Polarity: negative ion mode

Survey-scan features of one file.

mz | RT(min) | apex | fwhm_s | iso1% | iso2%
779.437 | 18.03 | 3.8e1 | 9 | - | -
656.487 | 18.03 | 3.8e1 | 9 | - | -
736.440 | 18.03 | 3.8e1 | 12 | - | -
624.551 | 18.03 | 3.4e1 | 4 | - | -
304.774 | 18.04 | 1.9e2 | 23 | - | -
302.773 | 18.04 | 1.8e2 | 17 | - | -
305.773 | 18.04 | 1.5e2 | 31 | - | -
308.773 | 18.04 | 1.4e2 | 30 | - | -
303.772 | 18.04 | 1.1e2 | 8 | - | -
449.662 | 18.04 | 1.0e2 | 12 | - | -
360.704 | 18.04 | 9.9e1 | 21 | - | -
448.666 | 18.04 | 9.7e1 | 11 | - | -
364.714 | 18.04 | 7.9e1 | 11 | - | -
593.553 | 18.04 | 7.5e1 | 19 | - | -
596.554 | 18.04 | 7.3e1 | 17 | - | -
517.587 | 18.04 | 6.0e1 | 14 | - | -
669.513 | 18.04 | 6.0e1 | 8 | - | -
664.482 | 18.04 | 5.2e1 | 9 | - | -
598.536 | 18.04 | 4.9e1 | 8 | - | -
815.371 | 18.04 | 4.5e1 | 9 | - | -
514.588 | 18.04 | 4.4e1 | 7 | - | -
296.775 | 18.04 | 4.3e1 | 13 | - | -
430.653 | 18.04 | 4.0e1 | 9 | - | -
408.700 | 18.04 | 3.9e1 | 17 | - | -
698.468 | 18.04 | 3.7e1 | 17 | - | -
691.467 | 18.04 | 3.4e1 | 10 | - | -
769.427 | 18.04 | 3.4e1 | 7 | - | -
189.882 | 18.04 | 3.1e1 | 17 | - | -
307.775 | 18.06 | 1.2e2 | 32 | - | -
447.667 | 18.06 | 9.8e1 | 12 | - | -
592.551 | 18.06 | 9.0e1 | 10 | - | -
363.707 | 18.06 | 8.9e1 | 30 | - | -
310.775 | 18.06 | 8.9e1 | 21 | - | -
595.552 | 18.06 | 8.6e1 | 11 | - | -
593.546 | 18.06 | 8.5e1 | 8 | - | -
452.663 | 18.06 | 8.3e1 | 16 | - | -
597.556 | 18.06 | 7.5e1 | 9 | - | -
591.553 | 18.06 | 6.8e1 | 17 | - | -
508.601 | 18.06 | 6.2e1 | 12 | - | -
190.881 | 18.06 | 5.9e1 | 16 | - | -
506.596 | 18.06 | 5.8e1 | 30 | - | -
661.478 | 18.06 | 5.7e1 | 6 | - | -
405.696 | 18.06 | 5.4e1 | 14 | - | -
511.604 | 18.06 | 5.0e1 | 11 | - | -
504.597 | 18.06 | 4.8e1 | 21 | - | -
184.882 | 18.06 | 4.2e1 | 16 | - | -
217.817 | 18.06 | 3.7e1 | 24 | - | -
403.699 | 18.06 | 3.6e1 | 14 | - | -
186.879 | 18.06 | 3.6e1 | 6 | - | -
721.457 | 18.06 | 3.4e1 | 10 | - | -
450.666 | 18.08 | 1.1e2 | 19 | - | -
362.710 | 18.08 | 9.2e1 | 11 | - | -
445.667 | 18.08 | 9.2e1 | 18 | - | -
594.548 | 18.08 | 8.8e1 | 12 | - | -
300.777 | 18.08 | 8.1e1 | 38 | - | -
451.668 | 18.08 | 8.0e1 | 14 | - | -
301.778 | 18.08 | 7.8e1 | 9 | - | -
590.549 | 18.08 | 7.6e1 | 15 | - | -
521.599 | 18.08 | 7.0e1 | 15 | - | -
548.579 | 18.08 | 5.8e1 | 7 | - | -
520.593 | 18.08 | 5.2e1 | 8 | - | -
660.474 | 18.08 | 5.1e1 | 12 | - | -
600.558 | 18.08 | 4.9e1 | 13 | - | -
404.696 | 18.08 | 4.7e1 | 15 | - | -
442.659 | 18.08 | 4.5e1 | 10 | - | -
544.585 | 18.08 | 3.8e1 | 7 | - | -
555.598 | 18.08 | 3.8e1 | 8 | - | -
503.593 | 18.08 | 3.8e1 | 15 | - | -
673.553 | 18.08 | 3.7e1 | 7 | - | -
375.698 | 18.08 | 3.7e1 | 6 | - | -
542.583 | 18.08 | 3.7e1 | 9 | - | -
554.602 | 18.08 | 3.6e1 | 6 | - | -
438.656 | 18.08 | 3.4e1 | 7 | - | -
364.709 | 18.09 | 7.8e1 | 10 | - | -
597.544 | 18.09 | 6.6e1 | 10 | - | -
505.589 | 18.09 | 5.6e1 | 11 | - | -
356.707 | 18.09 | 5.3e1 | 13 | - | -
525.592 | 18.09 | 4.2e1 | 17 | - | -
762.446 | 18.09 | 3.5e1 | 8 | - | -
809.364 | 18.09 | 3.4e1 | 7 | - | -
300.773 | 18.11 | 7.4e1 | 13 | - | -
299.774 | 18.11 | 7.1e1 | 18 | - | -
298.780 | 18.11 | 5.9e1 | 34 | - | -
588.547 | 18.11 | 5.4e1 | 17 | - | -
367.716 | 18.11 | 4.2e1 | 7 | - | -
510.605 | 18.11 | 4.2e1 | 11 | - | -
582.553 | 18.11 | 3.7e1 | 8 | - | -
312.772 | 18.11 | 3.4e1 | 27 | - | -
403.692 | 18.11 | 3.4e1 | 8 | - | -
188.877 | 18.11 | 3.3e1 | 12 | - | -
585.539 | 18.11 | 3.3e1 | 8 | - | -
509.597 | 18.13 | 4.6e1 | 12 | - | -
429.650 | 18.13 | 3.4e1 | 10 | - | -
513.591 | 18.14 | 5.1e1 | 6 | - | -
605.572 | 18.14 | 4.1e1 | 8 | - | -
753.457 | 18.16 | 3.2e1 | 9 | - | -
444.657 | 18.18 | 5.2e1 | 6 | - | -
431.644 | 18.18 | 3.7e1 | 7 | - | -
379.697 | 18.18 | 3.5e1 | 8 | - | -
668.479 | 18.18 | 3.2e1 | 5 | - | -
512.602 | 18.23 | 3.9e1 | 13 | - | -
357.708 | 18.23 | 3.6e1 | 6 | - | -
393.822 | 18.25 | 3.1e1 | 7 | - | -
305.776 | 18.26 | 1.0e2 | 11 | - | -
364.706 | 18.26 | 5.8e1 | 20 | - | -
299.779 | 18.28 | 4.8e1 | 10 | - | -
668.520 | 18.30 | 3.8e1 | 5 | - | -
507.592 | 18.31 | 3.4e1 | 7 | - | -
601.543 | 18.31 | 3.2e1 | 6 | - | -
435.642 | 18.31 | 3.1e1 | 10 | - | -
359.708 | 18.33 | 5.3e1 | 9 | - | -
589.550 | 18.35 | 3.4e1 | 9 | - | -
390.817 | 18.35 | 3.2e1 | 15 | - | -
452.668 | 18.37 | 4.7e1 | 10 | - | -
309.776 | 18.40 | 3.8e1 | 6 | - | -
357.701 | 18.40 | 3.5e1 | 16 | - | -
444.676 | 18.42 | 3.3e1 | 9 | - | -
299.774 | 18.45 | 3.6e1 | 7 | - | -
246.925 | 18.47 | 4.6e1 | 8 | - | -
601.615 | 18.47 | 3.4e1 | 8 | - | -
303.772 | 18.48 | 7.0e1 | 9 | - | -
366.710 | 18.48 | 4.7e1 | 19 | - | -
365.703 | 18.48 | 3.8e1 | 6 | - | -
190.878 | 18.48 | 3.3e1 | 12 | - | -
392.819 | 18.48 | 3.1e1 | 4 | - | -
360.699 | 18.50 | 3.6e1 | 8 | - | -
250.931 | 18.54 | 5.2e1 | 23 | - | -
306.773 | 18.59 | 9.5e1 | 16 | - | -
300.772 | 18.60 | 5.6e1 | 9 | - | -
240.858 | 18.62 | 3.1e1 | 13 | - | -
296.784 | 18.62 | 3.0e1 | 15 | - | -
361.705 | 18.69 | 3.2e1 | 12 | - | -
250.931 | 18.71 | 5.9e1 | 16 | - | -
308.773 | 18.74 | 5.4e1 | 9 | - | -
301.779 | 18.74 | 4.0e1 | 11 | - | -
452.668 | 18.74 | 3.3e1 | 14 | - | -
308.776 | 18.76 | 6.2e1 | 12 | - | -
390.807 | 18.76 | 3.3e1 | 10 | - | -
310.776 | 18.77 | 4.1e1 | 8 | - | -
246.850 | 18.79 | 3.3e1 | 17 | - | -
299.777 | 18.79 | 3.0e1 | 9 | - | -
246.928 | 18.81 | 5.3e1 | 43 | - | -
250.935 | 18.82 | 5.6e1 | 8 | - | -
362.706 | 18.86 | 4.1e1 | 7 | - | -
363.705 | 18.86 | 3.4e1 | 26 | - | -
444.663 | 18.86 | 3.2e1 | 14 | - | -
365.704 | 18.89 | 3.0e1 | 16 | - | -
302.774 | 18.91 | 9.0e1 | 26 | - | -
306.776 | 18.96 | 8.0e1 | 10 | - | -
361.702 | 18.96 | 3.1e1 | 10 | - | -
360.710 | 18.98 | 3.4e1 | 10 | - | -
308.771 | 19.01 | 6.2e1 | 16 | - | -
250.934 | 19.01 | 5.9e1 | 20 | - | -
310.770 | 19.03 | 4.6e1 | 13 | - | -
300.782 | 19.08 | 4.9e1 | 7 | - | -
247.928 | 19.10 | 3.5e1 | 18 | - | -
146.893 | 19.11 | 3.3e1 | 28 | - | -
361.709 | 19.18 | 3.6e1 | 8 | - | -
362.714 | 19.22 | 4.6e1 | 16 | - | -
310.769 | 19.32 | 3.5e1 | 9 | - | -
